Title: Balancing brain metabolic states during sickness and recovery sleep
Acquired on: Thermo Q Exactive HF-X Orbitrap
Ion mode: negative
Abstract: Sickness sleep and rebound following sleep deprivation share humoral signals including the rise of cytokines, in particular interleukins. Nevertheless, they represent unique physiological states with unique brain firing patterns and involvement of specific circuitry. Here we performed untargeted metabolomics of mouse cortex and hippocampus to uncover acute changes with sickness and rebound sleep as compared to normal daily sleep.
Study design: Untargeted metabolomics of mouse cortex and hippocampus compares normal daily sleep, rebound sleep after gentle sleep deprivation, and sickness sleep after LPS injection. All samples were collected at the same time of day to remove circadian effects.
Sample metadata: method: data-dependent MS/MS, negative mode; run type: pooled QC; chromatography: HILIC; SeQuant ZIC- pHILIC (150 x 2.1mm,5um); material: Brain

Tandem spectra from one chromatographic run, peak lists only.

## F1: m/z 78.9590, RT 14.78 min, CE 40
• 78.959|9999

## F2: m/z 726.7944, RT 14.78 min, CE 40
• 78.959|913
• 156.946|1114
• 276.890|652
• 278.868|1631
• 338.859|944
• 356.856|4253
• 374.867|9999
• 550.830|2414

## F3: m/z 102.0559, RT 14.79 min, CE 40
• 64.887|554
• 73.030|2983
• 94.108|429
• 102.056|9999

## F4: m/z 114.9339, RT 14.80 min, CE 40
• 71.014|557
• 71.050|2690
• 97.931|2311
• 114.934|9999

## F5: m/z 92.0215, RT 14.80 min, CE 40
• 53.064|316
• 59.967|612
• 60.967|686
• 74.991|2402
• 75.990|9999
• 75.994|1608
• 92.021|1478

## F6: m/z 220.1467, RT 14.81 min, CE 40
• 55.036|142
• 55.039|122
• 55.044|147
• 100.908|93
• 148.053|625
• 191.983|111
• 205.123|2657
• 220.147|9999

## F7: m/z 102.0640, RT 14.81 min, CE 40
• 73.029|5884
• 84.045|1029
• 102.064|9999

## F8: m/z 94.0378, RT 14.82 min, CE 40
• 66.035|830
• 74.011|149
• 75.990|315
• 76.970|3686
• 78.959|1764
• 94.038|9999

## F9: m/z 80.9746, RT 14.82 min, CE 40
• 62.964|555
• 78.959|9999
• 80.975|9867

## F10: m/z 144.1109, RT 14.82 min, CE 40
• 55.552|505
• 99.926|8217
• 101.061|738
• 122.582|619
• 123.423|596
• 144.111|9999

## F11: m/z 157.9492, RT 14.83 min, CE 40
• 78.959|9999
• 79.963|987
• 80.963|490
• 157.949|8446

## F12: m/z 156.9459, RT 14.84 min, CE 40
• 78.959|9999
• 156.946|8817

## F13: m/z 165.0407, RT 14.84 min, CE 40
• 74.991|793
• 79.957|464
• 91.022|446
• 121.029|1683
• 149.009|9999
• 165.041|1975

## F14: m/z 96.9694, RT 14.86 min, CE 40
• 78.959|9999
• 96.970|1769

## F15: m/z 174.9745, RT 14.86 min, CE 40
• 78.959|3940
• 156.946|9999

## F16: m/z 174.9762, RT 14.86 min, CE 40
• 78.959|4257
• 156.946|9999

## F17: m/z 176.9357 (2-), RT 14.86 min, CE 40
• 78.959|4240
• 80.963|1660
• 156.946|1909
• 158.925|708
• 158.950|9999
• 176.936|615

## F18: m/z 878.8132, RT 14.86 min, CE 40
• 78.959|549
• 156.946|5219
• 174.956|9999
• 304.285|390
• 350.920|3698

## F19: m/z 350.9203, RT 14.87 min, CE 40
• 78.959|1615
• 156.946|7475
• 174.956|9999

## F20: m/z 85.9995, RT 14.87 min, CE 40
• 53.766|419
• 77.515|390
• 78.959|9999
• 80.867|493
• 85.999|7695

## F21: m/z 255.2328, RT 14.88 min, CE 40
• 78.959|9999
• 158.926|1454
• 176.936|515
• 178.884|1861
• 196.895|5742
• 226.861|2783
• 233.225|378
• 241.847|2307
• 244.872|1030

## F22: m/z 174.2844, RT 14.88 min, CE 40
• 78.959|3952
• 156.946|9999

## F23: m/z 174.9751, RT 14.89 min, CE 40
• 78.959|4218
• 156.946|9999

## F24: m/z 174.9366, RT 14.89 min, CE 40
• 78.959|4253
• 156.946|9999

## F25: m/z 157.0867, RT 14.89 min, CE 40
• 78.959|9999

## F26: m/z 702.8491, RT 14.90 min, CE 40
• 78.959|709
• 156.946|5766
• 174.957|9999
• 350.920|4162

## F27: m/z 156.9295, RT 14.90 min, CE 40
• 78.959|9999

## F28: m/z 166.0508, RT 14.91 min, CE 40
• 68.996|3254
• 78.959|151
• 79.957|4819
• 80.965|354
• 136.053|505
• 150.009|871
• 156.946|182
• 166.054|9999

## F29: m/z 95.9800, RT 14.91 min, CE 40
• 77.969|9999
• 78.959|7118
• 95.980|3950

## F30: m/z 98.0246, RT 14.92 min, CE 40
• 70.030|259
• 98.025|9999

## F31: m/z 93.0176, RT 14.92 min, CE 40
• 65.040|3919
• 73.011|6126
• 74.991|9999
• 76.988|7020

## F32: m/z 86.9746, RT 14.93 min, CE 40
• 78.959|9999

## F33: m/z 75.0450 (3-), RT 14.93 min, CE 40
• 59.014|802
• 59.967|9999
• 71.014|326
• 73.029|3810
• 93.001|6071

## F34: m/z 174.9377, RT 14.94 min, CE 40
• 78.959|4343
• 156.946|9999

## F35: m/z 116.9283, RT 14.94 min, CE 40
• 100.926|9999

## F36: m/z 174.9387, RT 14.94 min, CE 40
• 78.959|4250
• 156.946|9999

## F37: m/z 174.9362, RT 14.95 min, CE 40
• 78.959|4077
• 156.946|9999

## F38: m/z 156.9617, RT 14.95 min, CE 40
• 78.959|9999

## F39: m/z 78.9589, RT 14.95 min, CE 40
• 78.919|64
• 78.959|9999

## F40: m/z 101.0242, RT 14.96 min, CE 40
• 57.034|9182
• 72.722|3581
• 76.724|3611
• 95.169|3793
• 97.250|4231
• 101.024|9999

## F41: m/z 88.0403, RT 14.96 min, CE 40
• 54.994|558
• 78.959|6269
• 80.963|4868
• 88.040|9999

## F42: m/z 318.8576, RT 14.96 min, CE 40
• 78.959|380
• 158.925|4133
• 220.880|522
• 233.041|402
• 238.892|9999
• 318.858|3908

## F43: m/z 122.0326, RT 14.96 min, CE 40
• 94.030|8168
• 94.038|6430
• 122.033|9999

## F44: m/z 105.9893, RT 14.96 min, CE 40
• 59.996|9999
• 65.014|474
• 78.959|3647
• 82.904|398
• 105.989|1269

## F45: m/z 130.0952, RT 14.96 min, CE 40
• 65.917|905
• 81.048|1111
• 88.040|1722
• 126.060|997
• 130.096|9999

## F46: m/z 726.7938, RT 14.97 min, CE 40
• 78.959|859
• 156.946|1354
• 276.889|1067
• 278.868|2242
• 338.858|665
• 356.856|4167
• 374.867|9999
• 550.829|1960

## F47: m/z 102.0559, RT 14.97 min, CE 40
• 73.029|3418
• 84.045|534
• 102.056|9999

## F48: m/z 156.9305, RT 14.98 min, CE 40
• 78.959|9999

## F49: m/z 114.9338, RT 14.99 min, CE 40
• 71.014|757
• 71.050|2098
• 97.931|2359
• 114.934|9999

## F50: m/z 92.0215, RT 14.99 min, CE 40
• 59.967|552
• 60.966|393
• 74.991|2470
• 75.990|9999
• 75.994|1293
• 92.021|1661

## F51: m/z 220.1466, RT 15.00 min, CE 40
• 55.044|137
• 72.053|106
• 148.052|577
• 205.123|2523
• 220.147|9999

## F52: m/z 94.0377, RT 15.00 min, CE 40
• 66.035|1088
• 66.098|166
• 74.011|216
• 75.990|264
• 76.970|3784
• 78.959|1854
• 78.988|124
• 94.038|9999

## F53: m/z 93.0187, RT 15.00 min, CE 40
• 65.039|2319
• 73.011|4623
• 74.991|9999
• 76.987|6053

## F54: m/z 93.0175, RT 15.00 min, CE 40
• 65.040|2736
• 73.011|4302
• 74.991|9999
• 76.988|5239

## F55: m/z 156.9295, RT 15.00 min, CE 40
• 78.959|9999

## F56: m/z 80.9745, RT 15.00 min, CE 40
• 62.964|746
• 78.959|9779
• 80.975|9999

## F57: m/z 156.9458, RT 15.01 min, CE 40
• 78.959|9999
• 156.946|9604

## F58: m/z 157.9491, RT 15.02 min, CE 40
• 78.959|9999
• 79.963|854
• 80.963|570
• 157.949|8339

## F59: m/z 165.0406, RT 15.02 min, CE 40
• 74.991|806
• 79.957|563
• 91.022|417
• 121.029|1210
• 149.009|9999
• 165.041|2036

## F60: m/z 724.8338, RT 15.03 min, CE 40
• 78.959|887
• 156.946|6039
• 174.956|9999
• 258.882|951
• 276.892|1067
• 336.870|2025
• 350.920|792
• 354.881|1783
• 372.892|7392
• 548.855|756

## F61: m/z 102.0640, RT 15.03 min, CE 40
• 63.024|784
• 73.029|5428
• 84.045|914
• 102.064|9999

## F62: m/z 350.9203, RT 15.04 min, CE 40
• 78.959|2358
• 156.946|8993
• 174.957|9999

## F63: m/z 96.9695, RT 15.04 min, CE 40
• 78.959|9999
• 96.970|1833

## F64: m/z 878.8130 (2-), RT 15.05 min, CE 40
• 156.946|4245
• 174.956|9999
• 350.920|5165
• 526.884|1710

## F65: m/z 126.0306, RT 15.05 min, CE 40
• 52.382|1572
• 57.367|1395
• 65.792|1710
• 67.399|1411
• 126.031|9999

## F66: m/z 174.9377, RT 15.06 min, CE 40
• 78.959|4253
• 156.946|9999

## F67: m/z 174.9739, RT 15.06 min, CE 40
• 78.959|4118
• 156.946|9999

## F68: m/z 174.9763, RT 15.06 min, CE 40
• 78.959|4174
• 156.946|9999

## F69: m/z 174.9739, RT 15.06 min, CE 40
• 78.959|4272
• 156.946|9999

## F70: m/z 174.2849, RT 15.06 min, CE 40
• 78.959|4038
• 156.946|9999

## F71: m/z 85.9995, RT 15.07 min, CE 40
• 58.030|473
• 78.959|9999
• 85.999|8378

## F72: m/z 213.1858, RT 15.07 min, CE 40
• 78.959|9999
• 94.990|422
• 213.186|8710

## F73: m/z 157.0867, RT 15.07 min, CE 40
• 78.959|9999

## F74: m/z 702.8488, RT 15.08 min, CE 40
• 78.959|915
• 156.946|6620
• 174.957|9999
• 350.921|4289

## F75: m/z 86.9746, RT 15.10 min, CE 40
• 78.959|9999

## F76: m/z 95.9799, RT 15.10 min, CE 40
• 77.969|9999
• 78.959|7821
• 95.980|3828

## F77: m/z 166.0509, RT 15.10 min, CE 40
• 68.996|3047
• 79.957|5092
• 80.965|277
• 136.053|474
• 150.009|859
• 156.947|193
• 166.054|9999

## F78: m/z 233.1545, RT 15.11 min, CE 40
• 78.959|1060
• 233.155|9999

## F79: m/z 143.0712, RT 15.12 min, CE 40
• 99.926|9999
• 113.400|2908
• 143.072|5584

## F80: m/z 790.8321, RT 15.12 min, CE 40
• 72.987|1029
• 156.945|5517
• 174.957|9999
• 283.718|1078
• 304.274|3779
• 350.922|2074
• 467.204|1341
• 758.056|1191
• 770.509|1175

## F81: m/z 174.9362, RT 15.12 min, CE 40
• 78.959|4228
• 156.946|9999

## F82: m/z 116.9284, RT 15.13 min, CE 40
• 74.033|331
• 100.926|9999

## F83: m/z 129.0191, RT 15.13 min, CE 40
• 57.034|6140
• 59.013|9785
• 85.029|9999
• 85.066|7465
• 129.020|5964

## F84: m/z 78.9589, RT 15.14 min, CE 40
• 78.919|63
• 78.959|9999

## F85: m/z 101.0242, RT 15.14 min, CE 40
• 57.034|8264
• 101.024|9999

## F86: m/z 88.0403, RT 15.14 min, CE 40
• 78.959|5258
• 80.963|3916
• 88.040|9999

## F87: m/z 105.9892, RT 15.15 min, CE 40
• 59.025|524
• 59.996|9999
• 78.959|4572
• 105.989|1377

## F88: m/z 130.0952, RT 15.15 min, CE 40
• 100.382|1167
• 130.095|9999

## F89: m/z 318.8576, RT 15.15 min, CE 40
• 158.925|4831
• 187.225|306
• 238.864|456
• 238.892|9999
• 318.858|3713

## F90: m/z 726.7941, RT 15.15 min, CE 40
• 78.959|976
• 156.946|1423
• 276.890|1059
• 278.868|2507
• 338.857|699
• 356.856|4472
• 374.867|9999
• 550.832|2462

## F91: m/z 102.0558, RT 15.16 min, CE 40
• 73.030|3139
• 84.045|518
• 102.056|9999

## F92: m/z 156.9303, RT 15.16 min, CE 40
• 78.959|9999

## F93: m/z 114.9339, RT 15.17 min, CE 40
• 56.977|401
• 71.014|778
• 71.050|3557
• 97.931|2169
• 114.934|9999

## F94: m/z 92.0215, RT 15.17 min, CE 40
• 59.967|525
• 60.967|500
• 74.991|2663
• 75.990|9999
• 75.994|1542
• 92.020|1452

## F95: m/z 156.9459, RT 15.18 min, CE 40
• 78.959|9999
• 156.946|8837

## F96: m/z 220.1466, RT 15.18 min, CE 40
• 55.044|148
• 148.053|728
• 151.874|100
• 205.123|2885
• 220.147|9999

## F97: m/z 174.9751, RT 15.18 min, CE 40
• 78.959|4240
• 156.946|9999

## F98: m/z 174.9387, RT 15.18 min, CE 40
• 78.959|3842
• 156.946|9999

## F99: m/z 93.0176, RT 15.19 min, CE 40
• 65.040|2394
• 73.011|4949
• 74.991|9999
• 76.988|6491

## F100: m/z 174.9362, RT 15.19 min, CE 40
• 78.959|4318
• 156.946|9999

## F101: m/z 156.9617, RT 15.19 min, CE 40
• 78.959|9999

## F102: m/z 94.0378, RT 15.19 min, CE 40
• 66.035|910
• 75.990|379
• 76.970|4257
• 78.959|1470
• 94.038|9999

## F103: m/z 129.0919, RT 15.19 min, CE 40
• 129.020|173
• 129.039|1199
• 129.056|402
• 129.092|9999

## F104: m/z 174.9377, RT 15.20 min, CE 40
• 78.959|4375
• 156.946|9999

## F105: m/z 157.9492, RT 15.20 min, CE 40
• 78.959|9999
• 79.963|814
• 80.963|729
• 157.949|9276

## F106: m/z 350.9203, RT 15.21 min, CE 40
• 78.959|1444
• 156.946|6435
• 174.957|9999

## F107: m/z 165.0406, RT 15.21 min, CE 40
• 74.991|918
• 79.957|451
• 91.022|379
• 93.001|302
• 121.029|1935
• 122.048|421
• 137.035|484
• 149.009|9999
• 165.041|1828

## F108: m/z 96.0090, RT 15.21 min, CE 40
• 69.009|71
• 77.969|763
• 78.959|496
• 96.009|9999

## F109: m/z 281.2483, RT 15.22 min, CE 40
• 51.076|157
• 281.248|9999

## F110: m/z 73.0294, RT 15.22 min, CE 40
• 71.014|145
• 73.029|9999

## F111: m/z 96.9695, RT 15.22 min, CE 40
• 78.959|9999
• 96.969|1720

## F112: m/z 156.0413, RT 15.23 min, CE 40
• 78.959|9999

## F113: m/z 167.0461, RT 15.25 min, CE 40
• 68.996|9999
• 84.009|776
• 124.028|484
• 124.040|309
• 151.006|387
• 167.046|742

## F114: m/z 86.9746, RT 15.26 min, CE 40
• 78.959|9999

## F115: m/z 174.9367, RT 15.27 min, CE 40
• 78.959|4047
• 156.946|9999

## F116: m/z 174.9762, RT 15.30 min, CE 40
• 78.959|4116
• 156.946|9999

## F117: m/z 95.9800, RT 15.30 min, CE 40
• 77.970|9999
• 78.959|6709
• 95.980|3824

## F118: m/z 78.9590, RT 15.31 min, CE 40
• 78.919|65
• 78.959|9999
